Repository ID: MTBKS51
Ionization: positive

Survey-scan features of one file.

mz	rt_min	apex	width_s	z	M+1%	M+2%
146.982	16.34	8.1e1	73	-	-	-
497.478	16.34	7.0e1	3	-	-	-
598.501	16.34	6.7e1	6	-	-	-
426.398	16.34	5.7e1	7	-	-	-
690.686	16.34	4.9e1	9	-	-	-
679.446	16.34	4.1e1	3	-	-	-
403.296	16.34	3.9e1	8	-	-	-
520.482	16.35	9.5e1	6	-	-	-
613.529	16.35	9.2e1	12	-	-	-
425.375	16.35	8.9e1	5	-	-	-
659.536	16.35	7.9e1	3	-	-	-
625.507	16.35	4.8e1	5	-	-	-
353.294	16.35	4.0e1	5	-	-	-
358.267	16.35	3.5e1	4	-	-	-
182.192	16.35	3.3e1	13	-	-	-
702.700	16.35	2.8e1	3	-	-	-
964.728	16.35	7.2e1	6	1	60	-
624.635	16.35	7.1e1	8	1	52	-
969.665	16.35	6.8e1	5	1	58	-
354.293	16.35	5.2e1	4	-	-	-
380.327	16.36	9.7e1	15	-	-	-
636.630	16.36	9.5e1	12	-	-	-
610.183	16.36	6.9e1	6	-	-	-
638.274	16.36	5.6e1	3	-	-	-
671.261	16.36	5.1e1	3	-	-	-
353.290	16.36	4.7e1	14	-	-	-
487.386	16.37	9.7e1	4	-	-	-
555.457	16.37	7.8e1	11	-	-	-
526.530	16.37	7.7e1	10	-	-	-
554.437	16.37	4.5e1	5	-	-	-
487.371	16.38	1.1e2	4	-	-	-
506.453	16.38	1.0e2	6	-	-	-
646.611	16.38	8.2e1	4	-	-	-
540.549	16.38	7.8e1	5	-	-	-
394.343	16.38	7.6e1	6	-	-	-
664.656	16.38	6.8e1	5	-	-	-
878.679	16.38	5.3e1	5	-	-	-
934.712	16.38	4.9e1	6	1	71	-
469.442	16.38	4.9e1	5	-	-	-
611.195	16.38	4.6e1	3	-	-	-
583.595	16.38	4.3e1	5	-	-	-
494.462	16.39	1.1e2	4	-	-	-
507.458	16.39	1.1e2	18	-	-	-
366.318	16.39	1.1e2	49	-	-	-
480.437	16.39	1.0e2	12	-	-	-
656.567	16.39	9.7e1	4	-	-	-
602.565	16.39	9.2e1	6	-	-	-
457.347	16.39	5.7e1	10	-	-	-
658.633	16.39	4.7e1	12	-	-	-
747.571	16.39	4.3e1	13	-	-	-
335.279	16.40	1.2e2	42	-	-	-
443.337	16.40	8.7e1	13	-	-	-
544.466	16.40	7.1e1	18	-	-	-
558.484	16.40	6.9e1	4	-	-	-
698.608	16.40	6.3e1	5	-	-	-
582.490	16.40	5.4e1	6	-	-	-
631.608	16.40	4.3e1	6	-	-	-
927.643	16.40	3.8e1	6	-	-	-
470.359	16.40	3.4e1	6	-	-	-
423.357	16.41	1.1e2	19	-	-	-
508.481	16.41	1.1e2	12	-	-	-
452.403	16.41	1.1e2	8	-	-	-
616.470	16.41	9.8e1	8	-	-	-
463.387	16.41	8.6e1	4	-	-	-
449.384	16.41	8.4e1	3	-	-	-
434.370	16.41	6.0e1	4	-	-	-
407.338	16.41	4.4e1	8	-	-	-
405.323	16.41	3.8e1	8	-	-	-
461.371	16.41	9.3e1	4	-	-	-
589.538	16.41	9.0e1	10	-	-	-
481.440	16.41	9.0e1	19	-	-	-
553.538	16.41	8.8e1	4	-	-	-
515.424	16.41	7.5e1	4	-	-	-
728.598	16.41	7.1e1	5	-	-	-
645.525	16.41	6.5e1	6	-	-	-
419.343	16.41	6.3e1	9	-	-	-
890.690	16.41	6.1e1	7	1	62	-
486.398	16.41	5.7e1	11	-	-	-
583.483	16.41	5.5e1	7	-	-	-
715.609	16.41	4.8e1	4	-	-	-
533.366	16.41	4.8e1	3	-	-	-
382.334	16.41	4.7e1	6	-	-	-
697.592	16.41	4.6e1	6	-	-	-
620.606	16.42	1.2e2	5	-	-	-
411.362	16.42	9.0e1	23	-	-	-
605.572	16.42	8.7e1	17	-	-	-
478.429	16.42	8.4e1	8	-	-	-
102.084	16.42	7.3e1	5	-	-	-
462.396	16.42	7.0e1	24	-	-	-
674.504	16.42	5.8e1	5	-	-	-
420.354	16.42	4.6e1	6	-	-	-
537.501	16.43	1.1e2	4	-	-	-
618.585	16.43	1.1e2	14	-	-	-
521.473	16.43	1.1e2	4	-	-	-
535.483	16.43	9.8e1	5	-	-	-
506.465	16.43	7.9e1	9	-	-	-
371.284	16.43	7.1e1	4	-	-	-
890.676	16.43	6.4e1	8	-	-	-
471.371	16.43	6.1e1	8	-	-	-
500.401	16.43	5.2e1	7	-	-	-
663.480	16.43	5.1e1	4	-	-	-
458.361	16.43	4.1e1	5	-	-	-
661.634	16.43	4.0e1	6	-	-	-
322.293	16.43	3.6e1	5	-	-	-
702.691	16.43	3.6e1	7	-	-	-
533.470	16.44	9.4e1	7	-	-	-
603.547	16.44	9.1e1	4	-	-	-
630.583	16.44	8.6e1	8	-	-	-
846.648	16.44	7.1e1	7	-	-	-
512.514	16.44	7.0e1	17	-	-	-
597.498	16.44	6.8e1	4	-	-	-
678.673	16.44	5.5e1	4	-	-	-
897.596	16.44	5.3e1	6	-	-	-
751.528	16.44	4.9e1	6	-	-	-
711.594	16.44	4.5e1	4	-	-	-
743.603	16.44	4.1e1	6	-	-	-
383.328	16.44	3.2e1	6	-	-	-
463.393	16.45	9.4e1	8	-	-	-
439.388	16.45	9.1e1	33	-	-	-
475.397	16.45	8.7e1	15	-	-	-
354.289	16.45	7.2e1	7	-	-	-
409.360	16.45	6.6e1	11	-	-	-
486.390	16.45	5.7e1	10	-	-	-
497.475	16.45	5.7e1	4	-	-	-
456.438	16.45	3.7e1	6	-	-	-
685.547	16.46	1.1e2	6	-	-	-
579.552	16.46	1.0e2	9	-	-	-
436.384	16.46	1.0e2	30	-	-	-
561.507	16.46	8.7e1	5	-	-	-
502.410	16.46	7.3e1	5	-	-	-
644.504	16.46	7.2e1	6	-	-	-
853.572	16.46	6.5e1	4	-	-	-
671.570	16.46	6.2e1	3	-	-	-
465.338	16.46	4.9e1	6	-	-	-
803.620	16.46	4.6e1	4	-	-	-
142.101	16.46	3.0e1	7	-	-	-
684.201	16.46	2.9e1	4	-	-	-
452.408	16.47	1.1e2	13	-	-	-
620.605	16.47	1.1e2	10	-	-	-
635.594	16.47	9.8e1	6	-	-	-
545.467	16.47	9.2e1	7	-	-	-
642.559	16.47	8.5e1	9	-	-	-
461.382	16.47	7.8e1	8	-	-	-
540.442	16.47	7.8e1	6	-	-	-
377.307	16.47	6.2e1	5	-	-	-
575.424	16.47	5.9e1	4	-	-	-
847.658	16.47	4.8e1	5	-	-	-
403.305	16.47	4.7e1	6	-	-	-
456.378	16.47	4.5e1	4	-	-	-
740.638	16.47	3.8e1	6	-	-	-
140.998	16.47	3.2e1	5	-	-	-
503.419	16.47	9.6e1	6	-	-	-
477.411	16.47	9.2e1	12	-	-	-
422.372	16.47	8.4e1	16	-	-	-
802.630	16.47	8.2e1	6	-	-	-
467.420	16.47	7.2e1	4	-	-	-
429.313	16.47	6.5e1	14	-	-	-
516.438	16.47	6.3e1	11	-	-	-
555.565	16.47	5.1e1	13	-	-	-
392.309	16.47	4.9e1	3	-	-	-
215.125	16.47	3.9e1	15	-	-	-
603.532	16.48	9.5e1	5	-	-	-
631.543	16.48	9.4e1	4	-	-	-
449.379	16.48	9.3e1	8	-	-	-
627.525	16.48	8.0e1	5	-	-	-
809.546	16.48	7.1e1	6	1	46	-
367.308	16.48	6.5e1	12	-	-	-
446.341	16.48	6.3e1	4	-	-	-
472.371	16.48	5.1e1	9	-	-	-
589.524	16.49	9.9e1	6	-	-	-
273.167	16.49	9.0e1	12	-	-	-
464.415	16.49	7.7e1	13	-	-	-
638.645	16.49	6.6e1	9	-	-	-
759.597	16.49	5.2e1	6	-	-	-
644.626	16.49	4.6e1	6	-	-	-
760.586	16.49	4.4e1	11	-	-	-
723.479	16.49	3.4e1	9	-	-	-
251.186	16.49	3.1e1	10	-	-	-
182.192	16.49	2.8e1	7	-	-	-
636.625	16.50	1.0e2	5	-	-	-
451.392	16.50	9.4e1	9	-	-	-
481.431	16.50	9.0e1	7	-	-	-
459.351	16.50	8.7e1	4	-	-	-
506.458	16.50	8.4e1	5	-	-	-
491.427	16.50	8.3e1	7	-	-	-
699.585	16.50	8.2e1	12	-	-	-
728.607	16.50	6.9e1	4	-	-	-
596.503	16.50	6.4e1	4	-	-	-
567.461	16.50	6.0e1	11	-	-	-
500.421	16.50	4.9e1	4	-	-	-
412.389	16.50	4.4e1	4	-	-	-
611.192	16.50	3.2e1	6	-	-	-
549.505	16.51	1.0e2	4	-	-	-
493.443	16.51	9.6e1	30	-	-	-
659.529	16.51	8.3e1	9	-	-	-
530.440	16.51	7.6e1	10	-	-	-
448.371	16.51	7.6e1	5	-	-	-
654.589	16.51	6.7e1	4	-	-	-
526.538	16.51	5.8e1	4	-	-	-
336.298	16.51	5.3e1	6	-	-	-
359.237	16.51	3.8e1	6	-	-	-
571.469	16.52	1.1e2	32	-	-	-
513.419	16.52	1.0e2	4	-	-	-
491.416	16.52	9.6e1	5	-	-	-
579.562	16.52	9.2e1	5	-	-	-
750.543	16.52	8.6e1	3	1	72	-
645.510	16.52	6.8e1	3	-	-	-
433.354	16.52	6.1e1	11	-	-	-
409.356	16.52	5.8e1	9	-	-	-
674.654	16.52	5.6e1	8	-	-	-
460.384	16.52	5.6e1	5	-	-	-
384.359	16.52	3.6e1	4	-	-	-
428.412	16.52	2.9e1	4	-	-	-
648.631	16.53	9.2e1	9	-	-	-
511.490	16.53	8.0e1	6	-	-	-
354.292	16.53	6.3e1	7	-	-	-
457.353	16.53	5.5e1	10	-	-	-
645.609	16.53	4.2e1	4	-	-	-
714.579	16.53	1.2e2	9	-	-	-
441.361	16.53	1.1e2	5	-	-	-
582.590	16.53	9.2e1	8	-	-	-
758.603	16.53	9.1e1	12	-	-	-
509.474	16.53	8.3e1	11	-	-	-
408.361	16.53	7.9e1	16	-	-	-
467.425	16.53	6.9e1	9	-	-	-
439.399	16.53	6.9e1	3	-	-	-
715.594	16.53	6.8e1	7	-	-	-
751.534	16.53	5.3e1	3	-	-	-
402.291	16.53	5.0e1	13	-	-	-
795.551	16.53	4.2e1	7	-	-	-
784.652	16.53	3.7e1	3	-	-	-
432.357	16.53	3.3e1	4	-	-	-
527.529	16.53	3.3e1	5	-	-	-
370.343	16.53	2.9e1	4	-	-	-
182.188	16.53	2.7e1	4	-	-	-
588.536	16.54	1.1e2	11	-	-	-
449.371	16.54	1.0e2	6	-	-	-
499.402	16.54	9.5e1	6	-	-	-
559.469	16.54	9.5e1	5	-	-	-
102.084	16.54	6.8e1	5	-	-	-
397.346	16.54	6.5e1	4	-	-	-
716.557	16.54	6.3e1	8	-	-	-
688.664	16.54	4.8e1	6	-	-	-
766.530	16.54	4.6e1	9	-	-	-
420.365	16.54	4.5e1	5	-	-	-
920.718	16.54	3.1e1	3	-	-	-
331.206	16.54	2.8e1	2	-	-	-
557.461	16.55	1.1e2	24	-	-	-
602.546	16.55	1.1e2	4	-	-	-
586.478	16.55	1.1e2	6	-	-	-
594.597	16.55	1.1e2	5	-	-	-
554.561	16.55	1.0e2	24	-	-	-
543.446	16.55	1.0e2	24	-	-	-
546.487	16.55	8.6e1	4	-	-	-
444.349	16.55	4.2e1	9	-	-	-
651.654	16.55	4.2e1	8	-	-	-
363.296	16.55	4.2e1	4	-	-	-
662.490	16.55	4.0e1	3	-	-	-
541.440	16.56	7.9e1	4	-	-	-
490.426	16.56	7.0e1	9	-	-	-
489.338	16.56	6.5e1	8	-	-	-
721.495	16.56	6.0e1	4	-	-	-
553.442	16.56	5.4e1	11	-	-	-
652.670	16.56	5.4e1	4	-	-	-
406.340	16.56	5.1e1	15	-	-	-
690.695	16.56	4.7e1	8	-	-	-
833.649	16.56	3.6e1	3	-	-	-
646.623	16.57	9.3e1	8	-	-	-
515.425	16.57	8.4e1	4	-	-	-
583.490	16.57	8.2e1	7	-	-	-
644.504	16.57	7.4e1	6	-	-	-
495.450	16.57	7.2e1	5	-	-	-
448.386	16.57	6.7e1	4	-	-	-
630.481	16.57	6.1e1	13	-	-	-
756.642	16.57	5.2e1	3	-	-	-
500.411	16.57	4.6e1	4	-	-	-
470.445	16.57	3.9e1	7	-	-	-
671.557	16.58	1.0e2	13	-	-	-
545.459	16.58	1.0e2	4	-	-	-
616.476	16.58	9.9e1	11	-	-	-
616.578	16.58	8.9e1	17	-	-	-
463.398	16.58	7.5e1	3	-	-	-
688.515	16.58	7.5e1	4	-	-	-
596.493	16.58	5.1e1	4	-	-	-
112.089	16.58	3.3e1	3	-	-	-
678.478	16.58	3.1e1	3	-	-	-
699.595	16.59	8.7e1	6	-	-	-
686.552	16.59	7.9e1	7	-	-	-
555.451	16.59	7.8e1	6	-	-	-
662.650	16.59	7.1e1	7	-	-	-
504.439	16.59	6.9e1	9	-	-	-
660.505	16.59	6.6e1	4	-	-	-
639.527	16.59	6.0e1	4	-	-	-
433.347	16.59	5.1e1	7	-	-	-
368.310	16.59	5.0e1	5	-	-	-
736.466	16.59	4.8e1	4	-	-	-
322.296	16.59	4.2e1	10	-	-	-
601.509	16.59	1.1e2	7	-	-	-
521.477	16.59	9.3e1	10	-	-	-
539.525	16.59	6.9e1	4	-	-	-
673.560	16.59	6.6e1	4	-	-	-
741.597	16.59	4.1e1	4	-	-	-
659.548	16.60	1.2e2	9	-	-	-
560.515	16.60	1.2e2	8	-	-	-
551.520	16.60	9.9e1	5	-	-	-
487.375	16.60	9.6e1	8	-	-	-
627.531	16.60	9.5e1	6	-	-	-
473.370	16.60	8.6e1	3	-	-	-
582.599	16.60	8.0e1	8	-	-	-
377.301	16.60	5.9e1	4	-	-	-
533.372	16.60	5.7e1	3	-	-	-
729.621	16.60	5.7e1	8	-	-	-
355.291	16.60	4.9e1	6	-	-	-
679.450	16.60	4.3e1	4	-	-	-
103.957	16.60	4.2e1	22	-	-	-
384.359	16.60	3.1e1	10	-	-	-
626.534	16.61	1.1e2	12	-	-	-
541.447	16.61	8.1e1	4	-	-	-
650.638	16.61	8.0e1	4	-	-	-
685.568	16.61	7.1e1	3	-	-	-
624.641	16.61	6.8e1	12	-	-	-
367.310	16.61	6.7e1	4	-	-	-
462.403	16.61	6.6e1	8	-	-	-
712.622	16.61	6.4e1	7	-	-	-
655.565	16.61	5.6e1	5	-	-	-
409.364	16.61	4.9e1	5	-	-	-
398.372	16.61	4.6e1	4	-	-	-
508.473	16.62	9.8e1	11	-	-	-
667.201	16.62	8.7e1	3	-	-	-
526.532	16.62	7.8e1	14	-	-	-
478.426	16.62	7.7e1	4	-	-	-
654.567	16.62	7.6e1	4	-	-	-
492.448	16.62	6.7e1	14	-	-	-
697.586	16.62	5.7e1	3	-	-	-
420.356	16.62	5.0e1	4	-	-	-
791.598	16.62	3.8e1	5	-	-	-
670.201	16.62	3.5e1	3	-	-	-
603.527	16.63	1.1e2	8	-	-	-
659.528	16.63	9.9e1	7	-	-	-
640.553	16.63	7.5e1	4	-	-	-
502.421	16.63	6.9e1	16	-	-	-
668.212	16.63	6.0e1	3	-	-	-
663.469	16.63	5.6e1	11	-	-	-
434.370	16.63	5.4e1	9	-	-	-
577.395	16.63	5.0e1	4	-	-	-
498.509	16.63	4.1e1	7	-	-	-
349.298	16.63	3.6e1	4	-	-	-
596.607	16.64	8.8e1	8	-	-	-
589.429	16.64	6.1e1	5	-	-	-
715.581	16.64	5.8e1	6	-	-	-
460.377	16.64	4.7e1	4	-	-	-
760.587	16.64	4.6e1	8	-	-	-
472.371	16.64	3.2e1	4	-	-	-
571.475	16.65	1.2e2	7	-	-	-
632.594	16.65	1.1e2	10	-	-	-
521.471	16.65	9.9e1	4	-	-	-
464.409	16.65	9.2e1	8	-	-	-
698.599	16.65	7.8e1	5	-	-	-
662.642	16.65	7.4e1	3	-	-	-
790.604	16.65	5.3e1	10	-	-	-
481.430	16.65	1.1e2	6	-	-	-
495.456	16.65	9.3e1	13	-	-	-
648.639	16.65	9.2e1	7	-	-	-
459.351	16.65	8.3e1	4	-	-	-
394.348	16.65	7.8e1	6	-	-	-
368.313	16.65	5.3e1	7	-	-	-
471.374	16.65	5.1e1	2	-	-	-
710.620	16.65	4.1e1	6	-	-	-
772.614	16.65	3.9e1	6	-	-	-
739.628	16.65	3.7e1	7	-	-	-
358.264	16.65	3.2e1	3	-	-	-
530.433	16.66	1.0e2	10	-	-	-
273.170	16.66	9.5e1	7	-	-	-
588.548	16.66	8.8e1	5	-	-	-
561.505	16.66	8.1e1	4	-	-	-
504.431	16.66	6.3e1	4	-	-	-
537.422	16.66	4.7e1	4	-	-	-
102.092	16.66	4.6e1	7	-	-	-
398.366	16.66	4.3e1	6	-	-	-
706.716	16.66	3.9e1	6	-	-	-
195.122	16.66	3.6e1	8	-	-	-
634.621	16.67	1.0e2	29	-	-	-
475.389	16.67	9.6e1	4	-	-	-
577.537	16.67	9.5e1	9	-	-	-
505.447	16.67	8.1e1	6	-	-	-
585.492	16.67	7.2e1	4	-	-	-
595.595	16.67	6.0e1	15	-	-	-
423.352	16.68	1.0e2	21	-	-	-
463.395	16.68	9.2e1	11	-	-	-
415.298	16.68	8.7e1	18	-	-	-
630.586	16.68	8.3e1	5	-	-	-
464.415	16.68	8.0e1	4	-	-	-
457.343	16.68	6.2e1	5	-	-	-
707.494	16.68	4.9e1	5	-	-	-
389.286	16.68	4.4e1	12	-	-	-
353.292	16.68	3.9e1	5	-	-	-
261.149	16.69	8.9e1	4	-	-	-
549.514	16.69	7.4e1	6	-	-	-
568.584	16.69	7.0e1	3	-	-	-
551.534	16.69	6.5e1	4	-	-	-
